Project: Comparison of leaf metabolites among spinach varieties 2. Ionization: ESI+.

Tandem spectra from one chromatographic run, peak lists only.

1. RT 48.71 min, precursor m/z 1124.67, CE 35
m/z=994.68, I=0.03
m/z=995.66, I=0.06
m/z=1038.65, I=0.04
m/z=1065.66, I=0.37
m/z=1066.66, I=1.00
m/z=1096.75, I=0.04
m/z=1105.65, I=0.08
m/z=1106.67, I=0.26

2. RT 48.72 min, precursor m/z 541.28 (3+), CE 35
m/z=482.39, I=0.02
m/z=491.58, I=0.14
m/z=498.16, I=0.03
m/z=509.89, I=0.09
m/z=526.07, I=0.07
m/z=680.37, I=0.04
m/z=736.91, I=1.00

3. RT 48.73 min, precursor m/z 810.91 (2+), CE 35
m/z=308.16, I=0.03
m/z=439.27, I=0.02
m/z=456.28, I=0.03
m/z=538.51, I=0.02
m/z=666.15, I=0.15
m/z=680.19, I=0.44
m/z=722.64, I=0.12
m/z=727.63, I=0.04
m/z=728.58, I=0.03
m/z=736.61, I=1.00
m/z=737.56, I=0.09
m/z=788.14, I=0.19
m/z=793.47, I=0.11
m/z=801.83, I=0.03
m/z=994.47, I=0.04
m/z=1065.53, I=0.08
m/z=1066.52, I=0.03
m/z=1164.50, I=0.15
m/z=1165.49, I=0.11
m/z=1221.60, I=0.05
m/z=1222.53, I=0.04

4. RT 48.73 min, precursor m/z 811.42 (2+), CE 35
m/z=665.76, I=0.08
m/z=666.49, I=0.12
m/z=679.86, I=0.23
m/z=680.52, I=0.45
m/z=722.77, I=0.14
m/z=728.24, I=0.07
m/z=736.33, I=0.52
m/z=737.04, I=1.00
m/z=738.03, I=0.04
m/z=787.86, I=0.07
m/z=788.51, I=0.23
m/z=793.35, I=0.09
m/z=794.11, I=0.06
m/z=801.81, I=0.09
m/z=994.42, I=0.05
m/z=1065.57, I=0.07
m/z=1066.55, I=0.07
m/z=1164.52, I=0.14
m/z=1165.55, I=0.16
m/z=1166.52, I=0.06
m/z=1221.53, I=0.08
m/z=1222.66, I=0.08

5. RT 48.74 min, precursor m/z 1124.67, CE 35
m/z=864.64, I=0.02
m/z=994.59, I=0.05
m/z=995.65, I=0.06
m/z=1037.64, I=0.02
m/z=1038.63, I=0.03
m/z=1065.66, I=0.62
m/z=1066.65, I=1.00
m/z=1096.75, I=0.05
m/z=1105.68, I=0.15
m/z=1106.69, I=0.25

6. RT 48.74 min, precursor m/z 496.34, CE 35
m/z=184.13, I=0.37
m/z=478.39, I=1.00

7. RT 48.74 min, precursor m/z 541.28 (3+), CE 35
m/z=491.52, I=0.11
m/z=498.15, I=0.03
m/z=509.93, I=0.09
m/z=525.99, I=0.04
m/z=680.25, I=0.04
m/z=736.83, I=1.00

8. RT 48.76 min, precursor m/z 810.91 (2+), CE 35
m/z=439.30, I=0.03
m/z=456.25, I=0.03
m/z=665.79, I=0.07
m/z=666.53, I=0.06
m/z=680.09, I=0.48
m/z=680.94, I=0.03
m/z=722.42, I=0.07
m/z=723.16, I=0.08
m/z=727.56, I=0.06
m/z=736.57, I=1.00
m/z=737.44, I=0.12
m/z=787.84, I=0.06
m/z=788.58, I=0.10
m/z=793.14, I=0.06
m/z=793.92, I=0.06
m/z=994.39, I=0.03
m/z=1065.47, I=0.07
m/z=1066.52, I=0.04
m/z=1164.50, I=0.15
m/z=1165.54, I=0.12
m/z=1221.61, I=0.06
m/z=1222.65, I=0.04

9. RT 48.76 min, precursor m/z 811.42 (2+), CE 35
m/z=665.79, I=0.06
m/z=666.50, I=0.08
m/z=671.56, I=0.03
m/z=680.16, I=0.46
m/z=680.98, I=0.11
m/z=722.78, I=0.14
m/z=728.06, I=0.05
m/z=736.71, I=1.00
m/z=737.51, I=0.21
m/z=788.24, I=0.16
m/z=789.15, I=0.05
m/z=793.13, I=0.08
m/z=794.10, I=0.06
m/z=801.88, I=0.06
m/z=994.53, I=0.03
m/z=1065.51, I=0.06
m/z=1066.53, I=0.05
m/z=1164.60, I=0.13
m/z=1165.55, I=0.11
m/z=1166.54, I=0.04
m/z=1221.57, I=0.05
m/z=1222.65, I=0.05

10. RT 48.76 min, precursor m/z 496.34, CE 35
m/z=184.12, I=0.42
m/z=478.37, I=1.00

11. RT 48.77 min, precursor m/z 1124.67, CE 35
m/z=994.51, I=0.04
m/z=995.59, I=0.07
m/z=1038.76, I=0.04
m/z=1065.66, I=0.43
m/z=1066.63, I=1.00
m/z=1095.80, I=0.02
m/z=1096.67, I=0.04
m/z=1105.61, I=0.09
m/z=1106.64, I=0.25

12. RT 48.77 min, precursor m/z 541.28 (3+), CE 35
m/z=482.28, I=0.03
m/z=491.68, I=0.13
m/z=498.10, I=0.06
m/z=510.10, I=0.09
m/z=525.44, I=0.02
m/z=526.05, I=0.03
m/z=583.05, I=0.02
m/z=680.28, I=0.06
m/z=736.77, I=1.00
m/z=737.48, I=0.24

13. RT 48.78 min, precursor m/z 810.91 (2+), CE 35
m/z=666.13, I=0.22
m/z=671.37, I=0.04
m/z=680.06, I=1.00
m/z=680.91, I=0.08
m/z=722.65, I=0.24
m/z=723.42, I=0.04
m/z=727.76, I=0.10
m/z=736.32, I=0.86
m/z=737.09, I=1.00
m/z=788.19, I=0.31
m/z=793.30, I=0.15
m/z=794.10, I=0.05
m/z=801.74, I=0.04
m/z=994.41, I=0.08
m/z=995.59, I=0.05
m/z=1065.43, I=0.12
m/z=1066.48, I=0.11
m/z=1164.53, I=0.35
m/z=1165.57, I=0.19
m/z=1166.65, I=0.04
m/z=1221.55, I=0.10
m/z=1222.61, I=0.06

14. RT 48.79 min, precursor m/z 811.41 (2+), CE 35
m/z=665.86, I=0.04
m/z=666.53, I=0.14
m/z=671.72, I=0.03
m/z=680.27, I=0.52
m/z=681.04, I=0.14
m/z=723.16, I=0.14
m/z=727.99, I=0.06
m/z=736.83, I=1.00
m/z=737.56, I=0.28
m/z=788.42, I=0.22
m/z=789.20, I=0.07
m/z=793.33, I=0.05
m/z=794.07, I=0.09
m/z=801.77, I=0.04
m/z=995.50, I=0.03
m/z=1065.48, I=0.05
m/z=1066.51, I=0.07
m/z=1164.51, I=0.10
m/z=1165.52, I=0.19
m/z=1166.61, I=0.06
m/z=1221.70, I=0.03
m/z=1222.64, I=0.09

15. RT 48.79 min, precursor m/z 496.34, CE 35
m/z=184.05, I=0.40
m/z=478.32, I=1.00

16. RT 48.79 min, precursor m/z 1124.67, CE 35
m/z=994.58, I=0.04
m/z=995.60, I=0.07
m/z=1038.68, I=0.04
m/z=1065.60, I=0.52
m/z=1066.63, I=1.00
m/z=1067.70, I=0.02
m/z=1096.69, I=0.04
m/z=1105.66, I=0.11
m/z=1106.66, I=0.24

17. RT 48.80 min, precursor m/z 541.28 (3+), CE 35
m/z=482.33, I=0.03
m/z=491.64, I=0.14
m/z=498.52, I=0.02
m/z=509.96, I=0.07
m/z=526.01, I=0.09
m/z=680.26, I=0.05
m/z=736.96, I=1.00

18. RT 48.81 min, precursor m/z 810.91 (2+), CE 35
m/z=308.34, I=0.02
m/z=456.34, I=0.03
m/z=666.08, I=0.10
m/z=680.09, I=0.53
m/z=680.90, I=0.05
m/z=722.44, I=0.08
m/z=723.14, I=0.08
m/z=727.47, I=0.03
m/z=736.63, I=1.00
m/z=737.54, I=0.07
m/z=787.92, I=0.11
m/z=788.64, I=0.10
m/z=793.23, I=0.08
m/z=793.92, I=0.03
m/z=802.03, I=0.05
m/z=994.35, I=0.05
m/z=1065.46, I=0.08
m/z=1066.51, I=0.06
m/z=1164.56, I=0.19
m/z=1165.62, I=0.08
m/z=1221.49, I=0.08
m/z=1222.55, I=0.04

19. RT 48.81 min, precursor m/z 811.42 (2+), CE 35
m/z=666.10, I=0.12
m/z=667.00, I=0.06
m/z=680.15, I=0.58
m/z=681.02, I=0.16
m/z=722.77, I=0.14
m/z=723.56, I=0.04
m/z=728.02, I=0.07
m/z=736.34, I=0.53
m/z=737.17, I=1.00
m/z=788.28, I=0.27
m/z=789.21, I=0.05
m/z=792.99, I=0.05
m/z=793.66, I=0.13
m/z=801.75, I=0.08
m/z=994.43, I=0.05
m/z=1065.51, I=0.08
m/z=1066.46, I=0.06
m/z=1164.65, I=0.17
m/z=1165.53, I=0.18
m/z=1166.67, I=0.06
m/z=1221.57, I=0.08
m/z=1222.61, I=0.07

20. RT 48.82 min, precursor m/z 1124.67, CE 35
m/z=994.62, I=0.06
m/z=995.60, I=0.07
m/z=1037.74, I=0.03
m/z=1038.63, I=0.04
m/z=1065.65, I=0.74
m/z=1066.62, I=1.00
m/z=1095.64, I=0.02
m/z=1096.69, I=0.04
m/z=1105.67, I=0.18
m/z=1106.67, I=0.26

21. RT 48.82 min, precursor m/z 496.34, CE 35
m/z=184.14, I=0.36
m/z=478.37, I=1.00

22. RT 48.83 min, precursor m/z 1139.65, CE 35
m/z=1010.63, I=0.03
m/z=1053.61, I=0.03
m/z=1081.54, I=1.00
m/z=1111.74, I=0.02
m/z=1121.59, I=0.40

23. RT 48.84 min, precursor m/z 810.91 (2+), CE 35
m/z=439.18, I=0.04
m/z=666.10, I=0.24
m/z=679.79, I=0.51
m/z=680.46, I=0.54
m/z=722.48, I=0.13
m/z=723.08, I=0.11
m/z=727.64, I=0.05
m/z=736.29, I=1.00
m/z=737.00, I=0.95
m/z=787.87, I=0.29
m/z=788.62, I=0.13
m/z=792.81, I=0.05
m/z=793.68, I=0.10
m/z=801.68, I=0.06
m/z=994.37, I=0.11
m/z=1065.45, I=0.13
m/z=1066.47, I=0.07
m/z=1164.48, I=0.32
m/z=1165.49, I=0.17
m/z=1166.49, I=0.04
m/z=1221.65, I=0.10
m/z=1222.62, I=0.10

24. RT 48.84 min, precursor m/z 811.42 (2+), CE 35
m/z=308.12, I=0.03
m/z=665.80, I=0.06
m/z=666.60, I=0.14
m/z=680.23, I=0.46
m/z=680.90, I=0.12
m/z=681.51, I=0.03
m/z=722.75, I=0.13
m/z=723.63, I=0.05
m/z=736.77, I=1.00
m/z=737.55, I=0.27
m/z=788.46, I=0.19
m/z=793.27, I=0.05
m/z=793.88, I=0.04
m/z=794.64, I=0.03
m/z=802.36, I=0.03
m/z=995.50, I=0.04
m/z=1065.49, I=0.04
m/z=1066.48, I=0.07
m/z=1164.60, I=0.11
m/z=1165.62, I=0.19
m/z=1166.70, I=0.04
m/z=1222.48, I=0.09

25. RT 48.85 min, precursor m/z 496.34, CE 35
m/z=184.06, I=0.39
m/z=478.33, I=1.00

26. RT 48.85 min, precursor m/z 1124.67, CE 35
m/z=863.67, I=0.02
m/z=994.64, I=0.06
m/z=995.71, I=0.07
m/z=1037.67, I=0.03
m/z=1038.68, I=0.04
m/z=1065.71, I=0.71
m/z=1066.67, I=1.00
m/z=1067.57, I=0.02
m/z=1095.74, I=0.02
m/z=1096.69, I=0.04
m/z=1105.71, I=0.17
m/z=1106.70, I=0.27

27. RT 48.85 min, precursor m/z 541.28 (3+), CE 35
m/z=491.57, I=0.11
m/z=498.08, I=0.04
m/z=509.90, I=0.08
m/z=526.02, I=0.04
m/z=680.26, I=0.05
m/z=736.88, I=1.00

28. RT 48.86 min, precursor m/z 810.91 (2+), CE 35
m/z=308.25, I=0.03
m/z=666.08, I=0.14
m/z=679.87, I=0.28
m/z=680.52, I=0.23
m/z=722.70, I=0.16
m/z=727.69, I=0.04
m/z=736.55, I=1.00
m/z=737.48, I=0.08
m/z=788.10, I=0.19
m/z=789.00, I=0.04
m/z=793.20, I=0.08
m/z=793.92, I=0.04
m/z=801.70, I=0.05
m/z=994.38, I=0.04
m/z=995.52, I=0.02
m/z=1065.51, I=0.08
m/z=1066.57, I=0.03
m/z=1164.58, I=0.19
m/z=1165.48, I=0.13
m/z=1166.59, I=0.04
m/z=1221.60, I=0.08
m/z=1222.56, I=0.03

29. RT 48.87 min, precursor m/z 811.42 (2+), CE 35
m/z=666.25, I=0.11
m/z=680.20, I=0.44
m/z=681.00, I=0.14
m/z=722.83, I=0.13
m/z=723.49, I=0.04
m/z=727.65, I=0.04
m/z=736.73, I=1.00
m/z=737.50, I=0.32
m/z=788.23, I=0.18
m/z=789.04, I=0.05
m/z=793.28, I=0.07
m/z=793.97, I=0.06
m/z=801.92, I=0.05
m/z=994.48, I=0.04
m/z=995.45, I=0.04
m/z=1065.51, I=0.06
m/z=1066.51, I=0.06
m/z=1164.55, I=0.12
m/z=1165.52, I=0.16
m/z=1166.51, I=0.06
m/z=1221.72, I=0.05
m/z=1222.67, I=0.06

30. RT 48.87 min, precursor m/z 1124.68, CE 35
m/z=863.44, I=0.03
m/z=994.63, I=0.07
m/z=995.64, I=0.07
m/z=1037.65, I=0.03
m/z=1038.66, I=0.04
m/z=1065.71, I=1.00
m/z=1066.65, I=1.00
m/z=1095.66, I=0.04
m/z=1096.78, I=0.04
m/z=1105.69, I=0.23
m/z=1106.78, I=0.23
